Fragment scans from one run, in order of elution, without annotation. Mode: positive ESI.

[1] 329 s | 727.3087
m/z: 105.071,108.089,131.086,141.068,153.073,200.042,225.159,263.163,281.210,285.183,411.140,415.247,419.246,427.209,451.253,646.312,724.470,727.311
abundance: 13.1,16.7,11.8,17.3,9.1,9.1,18.6,11.4,9.1,10.8,9.8,10.5,9.8,9.8,10.1,10.8,9.1,100.0

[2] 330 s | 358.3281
m/z: 91.053,105.033,106.038,109.069,119.087,137.132,145.066,163.075,164.078,169.122,185.113,223.169,292.300,295.187,311.142,320.252,322.313,356.286
abundance: 3.6,46.1,4.0,3.3,4.8,3.6,3.4,100.0,10.2,3.7,3.4,3.4,4.2,3.6,3.9,3.4,11.7,3.6

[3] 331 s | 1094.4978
m/z: 105.067,117.068,128.063,130.078,135.077,193.101,199.106,219.112,258.134,357.216,417.240,717.340,799.358,859.361,957.441,1017.444,1018.459,1094.502
abundance: 10.6,13.0,10.3,11.3,12.2,14.1,12.0,13.9,11.5,19.9,14.1,12.7,11.5,16.1,13.2,15.8,11.5,100.0

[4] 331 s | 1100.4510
m/z: 169.104,193.102,243.115,299.178,417.239,418.236,439.230,478.254,559.263,679.314,739.332,740.326,799.346,859.369,919.388,1039.426,1096.504,1100.459
abundance: 31.8,14.1,15.2,19.1,19.1,17.0,14.1,14.8,16.6,14.8,35.7,15.2,24.7,30.7,27.6,15.5,14.8,100.0

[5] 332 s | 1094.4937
m/z: 129.069,145.102,167.088,185.078,193.098,197.096,207.115,221.136,233.132,245.132,375.232,417.246,477.266,679.306,717.344,979.431,1018.448,1094.498
abundance: 15.1,17.4,15.1,15.1,17.4,16.2,32.8,23.5,21.6,16.2,17.8,15.1,15.8,17.8,24.7,18.5,17.4,100.0

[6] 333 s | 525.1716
m/z: 109.102,127.114,163.119,174.136,182.007,184.071,196.057,231.131,260.172,263.157,267.149,278.185,337.106,365.130,366.140,473.361,489.359,525.175
abundance: 12.9,21.6,12.9,12.9,13.4,28.9,14.9,15.5,13.9,13.4,12.9,20.1,20.6,17.5,13.9,15.5,28.9,100.0

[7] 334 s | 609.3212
m/z: 111.084,161.094,180.094,181.067,211.089,229.138,244.183,267.159,275.165,301.138,365.140,366.125,558.285,570.271,573.255,591.276,607.364,609.320
abundance: 7.5,7.5,8.7,7.1,7.8,7.5,9.0,8.7,11.2,9.6,10.6,8.1,7.8,7.5,8.7,11.8,9.6,100.0

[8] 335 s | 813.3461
m/z: 117.066,133.098,143.082,167.084,181.091,183.116,193.079,195.117,197.129,209.131,222.143,223.143,251.174,513.229,513.243,633.293,732.348,813.351
abundance: 5.5,4.7,5.1,5.3,5.5,6.6,4.9,10.2,5.7,5.0,5.2,4.6,6.0,7.3,5.8,5.3,9.5,100.0

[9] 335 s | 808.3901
m/z: 117.070,119.088,145.099,153.068,167.081,185.131,209.130,251.177,252.179,311.197,371.227,431.235,432.243,491.272,492.263,731.345,732.348,808.397
abundance: 32.2,27.5,25.7,24.0,24.6,25.7,40.9,67.2,28.1,26.3,53.2,64.9,55.6,31.0,31.0,100.0,74.3,83.1

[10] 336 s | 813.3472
m/z: 91.054,117.069,129.069,135.078,141.070,142.076,143.084,147.081,171.116,209.125,223.147,227.062,251.178,513.244,732.360,733.360,811.336,813.352
abundance: 6.3,8.2,4.9,7.4,7.0,6.8,5.3,4.9,5.6,4.7,5.3,5.3,11.0,4.9,9.9,8.3,5.1,100.0

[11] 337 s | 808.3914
m/z: 91.059,105.068,117.068,129.067,141.070,157.096,159.115,173.091,183.113,227.129,251.178,311.201,371.220,491.264,731.352,732.349,733.356,808.391
abundance: 39.1,52.2,37.4,56.5,38.3,40.0,35.6,40.9,35.6,37.4,81.7,64.4,49.6,52.2,100.0,86.1,67.8,97.4

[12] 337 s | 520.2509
m/z: 105.033,109.064,117.090,149.023,153.125,163.073,164.075,207.066,213.119,221.117,237.157,239.124,240.125,279.206,323.147,369.133,427.169,469.344
abundance: 57.9,12.7,41.5,16.1,8.5,100.0,19.9,14.6,15.2,45.3,9.2,13.0,8.9,11.7,24.7,15.2,17.4,9.5

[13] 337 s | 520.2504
m/z: 105.033,117.090,149.023,163.074,164.079,184.076,207.064,221.116,223.124,239.125,265.107,293.174,323.151,337.109,369.131,503.222,517.314,518.308
abundance: 58.9,21.8,14.7,100.0,10.4,9.9,15.2,35.0,9.4,8.6,7.9,7.1,16.5,9.1,8.9,9.4,14.2,9.4

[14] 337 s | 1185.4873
m/z: 299.180,383.231,443.254,503.284,705.335,765.344,885.380,945.407,1005.427,1006.412,1065.454,1066.451,1067.479,1125.466,1126.478,1181.544,1182.547,1185.493
abundance: 9.2,14.0,15.6,8.6,9.7,11.1,9.5,18.5,15.2,13.7,21.3,9.4,10.3,16.6,11.6,10.3,13.4,100.0

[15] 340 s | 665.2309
m/z: 117.066,135.113,151.124,168.105,179.018,243.193,248.094,337.102,338.102,351.120,352.125,365.131,390.205,477.287,513.748,536.191,663.293,663.401
abundance: 5.7,5.7,5.7,5.7,6.4,7.6,5.7,43.9,16.7,100.0,25.8,10.7,6.2,6.7,6.2,6.2,7.2,8.4

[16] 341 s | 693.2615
m/z: 99.041,135.047,165.070,278.052,316.160,337.099,351.120,352.121,356.295,364.199,365.134,366.141,393.260,525.335,623.385,655.424,691.376,691.447
abundance: 8.6,8.3,8.3,8.3,10.2,9.2,76.2,17.8,9.2,8.3,100.0,17.8,8.3,8.6,11.6,8.9,11.2,10.6

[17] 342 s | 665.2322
m/z: 105.036,109.104,125.144,257.147,323.173,333.208,337.104,338.107,339.104,343.210,351.119,351.185,352.123,353.117,365.135,428.212,435.243,663.338
abundance: 3.5,3.8,3.5,3.2,3.9,3.2,83.4,22.4,5.3,3.6,100.0,3.8,28.5,5.3,6.0,3.5,4.3,7.0

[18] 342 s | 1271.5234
m/z: 117.069,530.293,589.323,851.383,911.415,971.440,972.436,973.430,1031.458,1091.463,1092.466,1151.485,1152.494,1153.491,1211.509,1212.520,1213.520,1271.525
abundance: 7.2,7.3,9.0,8.3,12.7,9.8,10.9,7.8,15.3,15.1,10.9,23.9,21.5,8.0,26.4,18.6,16.0,100.0

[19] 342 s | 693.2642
m/z: 122.080,151.078,164.077,210.105,265.169,329.122,337.105,351.120,352.123,365.134,366.138,367.092,367.138,368.140,655.404,657.441,691.332,691.437
abundance: 5.0,7.5,5.2,4.8,5.2,4.8,13.7,63.3,18.1,100.0,24.4,4.8,6.3,6.9,7.9,5.6,5.0,5.6

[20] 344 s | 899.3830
m/z: 105.072,107.083,109.099,127.111,131.084,157.098,167.086,169.099,195.116,197.133,223.147,277.193,337.214,458.263,599.285,819.386,895.439,899.389
abundance: 4.3,3.2,2.9,3.4,3.6,2.9,3.2,4.0,3.3,3.5,3.8,6.9,3.0,3.8,3.2,3.5,6.3,100.0

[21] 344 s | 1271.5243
m/z: 469.273,529.291,731.346,911.401,971.421,1031.444,1032.445,1091.458,1092.478,1093.472,1151.481,1152.493,1153.484,1211.499,1212.517,1267.558,1268.584,1271.526
abundance: 7.2,8.0,6.8,9.5,12.0,14.0,7.6,12.9,15.0,9.1,10.7,22.3,5.9,17.1,15.3,8.9,9.4,100.0

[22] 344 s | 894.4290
m/z: 133.099,145.102,167.084,169.100,193.099,195.115,223.147,249.162,277.193,397.239,457.263,517.280,539.275,577.294,757.364,817.386,818.380,894.441
abundance: 23.9,38.8,44.1,20.2,27.1,20.2,29.2,19.2,55.9,23.9,35.6,48.4,27.7,32.4,24.5,77.6,38.8,100.0

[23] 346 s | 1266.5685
m/z: 105.070,183.118,221.130,237.154,243.118,245.129,251.140,533.262,589.310,912.406,971.422,1031.431,1091.466,1151.484,1152.477,1211.517,1212.506,1266.568
abundance: 21.3,19.7,23.9,18.1,18.6,24.5,25.5,20.2,18.6,20.2,21.3,20.7,41.0,42.0,43.6,63.3,29.2,100.0

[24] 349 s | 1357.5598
m/z: 675.340,877.404,997.450,1057.463,1117.488,1118.490,1177.503,1178.510,1179.503,1237.528,1238.520,1239.542,1297.546,1298.545,1299.543,1353.628,1354.640,1357.570
abundance: 7.0,7.3,10.2,9.5,17.5,9.6,18.3,11.6,7.7,25.3,17.1,8.0,41.3,25.8,13.1,11.0,10.7,100.0

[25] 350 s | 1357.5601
m/z: 240.145,243.118,937.407,1057.457,1117.485,1118.494,1119.485,1177.502,1178.517,1179.533,1237.528,1238.522,1239.533,1297.548,1298.541,1299.561,1353.627,1357.560
abundance: 6.0,6.3,7.4,6.8,9.7,8.3,6.1,12.3,9.4,6.1,21.1,22.1,9.0,31.0,15.3,7.6,9.6,100.0

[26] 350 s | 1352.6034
m/z: 145.101,187.109,195.105,235.150,249.160,257.138,271.147,435.264,495.287,555.307,1117.479,1177.505,1178.514,1237.521,1238.522,1297.550,1298.555,1352.606
abundance: 13.4,14.6,14.6,15.3,17.2,14.0,19.1,15.6,22.6,14.0,21.3,20.4,17.2,33.1,12.7,44.6,24.8,100.0

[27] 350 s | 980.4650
m/z: 119.085,143.087,145.101,171.115,183.116,247.146,251.179,303.202,304.212,363.229,543.294,565.300,611.174,625.322,903.427,904.427,905.431,980.463
abundance: 35.6,23.4,25.0,18.6,23.9,34.6,22.9,32.4,21.3,19.2,28.2,24.5,19.2,21.8,58.0,33.5,19.7,100.0

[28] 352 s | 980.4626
m/z: 117.072,129.066,145.102,183.117,193.099,207.114,211.148,221.131,275.175,303.206,304.209,363.226,603.321,685.309,843.394,903.423,904.424,980.468
abundance: 37.4,26.6,34.5,33.8,47.5,33.1,28.1,30.2,28.1,28.1,28.1,41.0,26.6,27.3,34.5,64.7,40.3,100.0

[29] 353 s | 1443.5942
m/z: 383.206,582.324,702.404,761.390,1143.483,1144.529,1203.530,1204.503,1264.540,1323.564,1324.564,1383.583,1384.590,1385.585,1385.605,1386.595,1439.637,1443.602
abundance: 11.0,11.0,11.3,11.7,16.0,11.7,13.5,11.0,23.8,12.4,19.5,29.1,40.1,15.6,13.8,11.3,14.5,100.0

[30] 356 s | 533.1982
m/z: 105.032,163.073,359.075,362.127,363.130,364.122,399.108,503.137,504.140,531.361
abundance: 16.8,9.8,3.4,100.0,14.5,3.7,4.6,35.2,9.3,6.7

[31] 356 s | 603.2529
m/z: 109.102,127.106,149.093,173.135,189.105,207.136,229.137,259.163,261.109,262.114,265.144,337.098,365.135,366.137,389.267,433.225,574.357,601.333
abundance: 4.8,4.8,7.4,5.0,5.2,5.6,5.0,4.8,61.5,13.2,5.8,5.6,100.0,40.5,5.6,5.2,5.0,6.0

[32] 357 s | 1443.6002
m/z: 119.087,259.156,641.349,773.336,1143.497,1203.526,1263.546,1265.554,1323.557,1324.566,1383.583,1384.586,1385.581,1386.588,1438.669,1439.665,1440.650,1443.598
abundance: 7.3,8.0,7.3,7.6,10.0,12.9,18.2,9.6,24.1,16.3,31.2,28.4,21.6,8.4,10.6,14.1,8.0,100.0

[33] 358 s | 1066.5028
m/z: 119.086,129.071,137.097,159.120,169.100,179.087,193.100,197.129,199.146,253.152,275.184,389.245,449.265,951.433,989.460,990.469,991.471,1066.512
abundance: 24.5,21.9,22.4,21.9,31.1,20.4,23.0,42.4,20.4,20.9,28.1,26.0,24.5,32.6,29.1,35.7,28.6,100.0

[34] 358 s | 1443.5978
m/z: 179.082,272.120,761.393,1143.497,1263.533,1264.553,1323.555,1324.568,1325.554,1383.588,1384.585,1385.598,1438.635,1439.662,1440.659,1441.606,1441.655,1443.602
abundance: 9.8,10.6,9.8,10.6,20.7,10.6,31.9,22.6,15.5,54.8,24.3,15.3,14.7,17.4,16.1,10.9,11.2,100.0

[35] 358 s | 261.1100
m/z: 99.041,115.050,137.097,169.120,209.149,219.204,225.155,227.161,249.132,259.117,259.185,261.110
abundance: 5.4,5.2,6.2,10.3,6.5,5.4,5.2,5.4,6.0,5.2,5.2,100.0

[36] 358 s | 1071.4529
m/z: 131.089,145.099,199.150,329.227,389.245,449.269,531.264,651.308,652.319,711.341,712.335,832.377,891.408,892.395,951.408,1067.511,1069.522,1071.463
abundance: 5.5,8.6,5.7,6.1,6.2,5.6,5.6,6.8,6.0,7.5,5.7,6.5,11.5,6.7,7.8,12.8,9.6,100.0

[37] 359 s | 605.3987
m/z: 113.060,122.080,163.072,176.878,193.119,261.111,262.111,278.168,337.106,338.100,352.155,365.134,366.140,578.362,597.393,597.887,603.384,605.406
abundance: 10.7,10.3,13.5,10.3,11.4,62.6,19.9,12.1,54.8,12.5,10.7,92.9,66.2,15.7,12.5,11.4,19.6,100.0

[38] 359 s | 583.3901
m/z: 109.104,133.082,139.074,177.114,233.184,267.155,357.195,363.225,365.133,365.289,366.139,518.812,552.869,574.869,577.352,580.405,581.302,583.393
abundance: 13.3,10.2,10.2,12.9,15.7,16.1,11.0,14.5,14.9,10.6,12.5,14.9,12.5,30.6,14.9,13.3,10.6,100.0

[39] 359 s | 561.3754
m/z: 111.071,121.061,125.093,133.088,135.078,165.088,177.113,233.191,261.109,277.214,331.189,509.996,530.849,531.349,552.863,553.368,559.316,561.378
abundance: 8.6,12.3,8.5,8.1,7.5,8.1,7.4,7.4,9.2,11.6,6.4,7.5,13.6,5.7,19.1,17.5,6.4,100.0

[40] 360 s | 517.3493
m/z: 124.081,177.117,233.190,277.219,355.218,357.218,453.775,455.249,485.304,486.825,487.325,489.808,508.839,509.347,509.846,511.815,514.339,517.354
abundance: 14.7,9.0,16.4,10.0,9.0,15.1,10.7,16.1,10.7,10.0,13.0,9.7,32.4,26.8,10.0,23.1,11.0,100.0

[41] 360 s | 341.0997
m/z: 91.052,97.063,105.033,109.067,119.083,149.058,151.073,162.951,163.075,163.142,165.093,175.145,197.122,205.055,209.118,212.101,263.187,338.106
abundance: 4.4,4.8,47.2,5.1,4.6,21.5,4.4,5.1,100.0,5.1,4.8,4.8,6.1,5.3,7.4,4.4,5.7,4.4

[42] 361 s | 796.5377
m/z: 103.056,121.091,133.086,147.080,149.096,156.091,164.113,221.134,233.192,245.129,277.211,429.917,453.316,682.331,752.501,779.519,780.511,796.541
abundance: 3.5,3.3,5.6,4.5,5.0,4.5,3.3,6.5,6.7,3.1,7.9,4.8,4.2,3.3,3.7,12.7,7.7,100.0

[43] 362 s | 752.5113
m/z: 93.073,108.091,121.070,178.117,233.191,285.168,331.141,339.071,345.172,365.133,408.728,412.297,414.079,438.059,639.777,695.397,735.481,752.515
abundance: 11.0,9.4,10.2,9.8,18.1,9.8,9.4,9.8,13.0,9.8,9.8,9.4,10.6,10.6,9.4,9.8,22.4,100.0

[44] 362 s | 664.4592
m/z: 105.034,123.044,137.057,145.076,149.096,163.077,177.113,233.188,315.180,321.229,345.246,365.135,385.118,515.258,631.469,647.437,648.435,664.460
abundance: 11.2,6.4,11.2,8.8,6.4,10.5,10.3,13.8,6.4,9.8,6.7,42.5,6.9,6.7,7.2,13.6,15.0,100.0

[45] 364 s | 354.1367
m/z: 99.077,105.033,109.102,135.047,163.074,164.082,238.190,239.071,263.085,285.060,294.114,297.163,297.221,339.218,343.103,345.098,351.286,354.139
abundance: 9.0,63.4,7.8,10.4,26.9,7.8,7.8,9.7,9.7,7.5,10.1,8.2,7.5,7.5,8.6,7.5,7.5,100.0

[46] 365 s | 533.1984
m/z: 105.033,163.075,362.127,363.129,381.100,399.111,503.137,504.142,521.149
abundance: 17.3,9.5,100.0,8.6,8.1,10.3,15.1,3.2,3.1

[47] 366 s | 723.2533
m/z: 365.129,366.132,379.153,381.109,382.115,383.105,384.107,549.279
abundance: 4.0,3.1,3.0,100.0,25.7,13.0,5.8,3.3

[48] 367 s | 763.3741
m/z: 105.035,146.983,163.075,203.042,221.055,321.143,343.150,365.134,366.142,421.231,422.234,423.233,435.081,437.085
abundance: 3.3,4.0,6.7,3.4,9.2,7.8,3.0,13.2,8.1,100.0,19.0,3.1,3.5,3.1

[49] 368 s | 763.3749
m/z: 143.104,221.055,321.143,365.136,421.231,422.235,435.087,436.090,437.079
abundance: 3.4,3.2,6.8,11.1,100.0,21.4,10.7,3.6,5.4

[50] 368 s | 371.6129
m/z: 105.033,106.042,163.074,164.078,165.081,227.125,238.006,240.006,249.061,309.094,310.097,311.051,313.059,330.118,333.196,353.303,354.332,370.113
abundance: 82.5,7.7,86.5,10.6,6.6,7.5,11.7,7.2,8.0,10.3,7.7,10.6,7.2,8.0,6.9,8.9,13.2,100.0

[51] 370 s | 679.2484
m/z: 337.104,338.108,365.136,366.139,367.144
abundance: 34.2,10.2,100.0,24.2,4.9

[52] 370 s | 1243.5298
m/z: 131.088,147.119,233.134,263.179,883.407,943.453,944.433,1005.472,1063.476,1064.467,1065.450,1123.485,1124.492,1183.512,1184.532,1185.515,1240.587,1243.539
abundance: 18.3,16.8,14.9,16.0,20.2,16.8,20.9,15.3,35.1,23.1,20.9,47.0,22.8,34.7,17.5,15.3,15.7,100.0

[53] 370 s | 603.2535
m/z: 105.034,109.100,174.157,205.189,223.083,227.171,239.096,261.109,263.124,312.209,321.235,337.104,365.135,366.138,367.138,429.266,587.384,601.382
abundance: 4.8,6.8,6.6,4.6,4.8,6.0,4.4,19.3,5.0,6.2,5.0,6.8,100.0,25.9,6.0,4.4,5.0,8.7

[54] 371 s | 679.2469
m/z: 337.104,338.107,365.135,366.139,367.138
abundance: 39.6,7.3,100.0,30.8,5.6

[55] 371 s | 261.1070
m/z: 91.048,105.033,105.074,107.082,109.100,119.084,120.089,121.096,147.115,161.131,163.145,196.077,203.176,204.182,225.149,242.163,245.225,261.109
abundance: 7.2,6.6,7.5,9.6,6.9,11.4,9.3,9.0,6.9,6.6,6.6,8.1,9.9,6.6,7.8,6.6,30.8,100.0

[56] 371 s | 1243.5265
m/z: 145.104,153.071,171.114,210.137,247.152,249.166,333.183,373.166,400.180,621.348,943.421,1003.477,1064.489,1123.481,1183.513,1184.516,1239.569,1243.535
abundance: 12.4,15.6,11.3,17.0,13.1,23.4,14.5,12.8,12.8,16.7,19.2,12.1,19.2,37.2,27.0,20.6,15.2,100.0

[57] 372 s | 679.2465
m/z: 291.172,337.104,337.206,338.106,339.107,365.136,366.137,367.135
abundance: 3.1,56.0,3.7,10.5,4.5,100.0,24.7,3.5

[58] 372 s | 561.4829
m/z: 95.087,105.071,119.083,135.114,147.085,147.118,237.129,261.106,262.106,322.248,421.337,435.343,440.322,480.485,543.335,545.396,559.332,561.488
abundance: 5.8,5.2,5.9,7.4,3.8,6.6,4.0,4.7,4.6,6.7,4.8,5.9,3.8,3.8,5.0,4.3,7.3,100.0

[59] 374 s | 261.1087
m/z: 123.117,128.987,153.120,161.132,186.134,191.180,207.145,225.149,227.191,232.026,235.241,243.152,245.229,257.143,258.171,259.093,259.204,261.109
abundance: 6.0,5.4,5.4,6.8,6.5,6.2,8.1,6.0,6.5,6.0,6.0,6.0,10.6,6.0,6.5,6.0,6.5,100.0

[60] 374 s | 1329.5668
m/z: 145.100,155.082,467.293,909.432,969.442,1029.461,1089.490,1090.490,1149.502,1150.516,1209.535,1210.528,1211.520,1269.544,1270.554,1271.553,1324.599,1329.573
abundance: 12.3,9.9,10.1,14.1,9.4,17.0,11.1,12.7,25.0,10.4,36.3,17.0,14.6,28.1,13.2,11.8,16.5,100.0

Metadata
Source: Homo sapiens
Instrument: maXis
Material: skin swab
Title: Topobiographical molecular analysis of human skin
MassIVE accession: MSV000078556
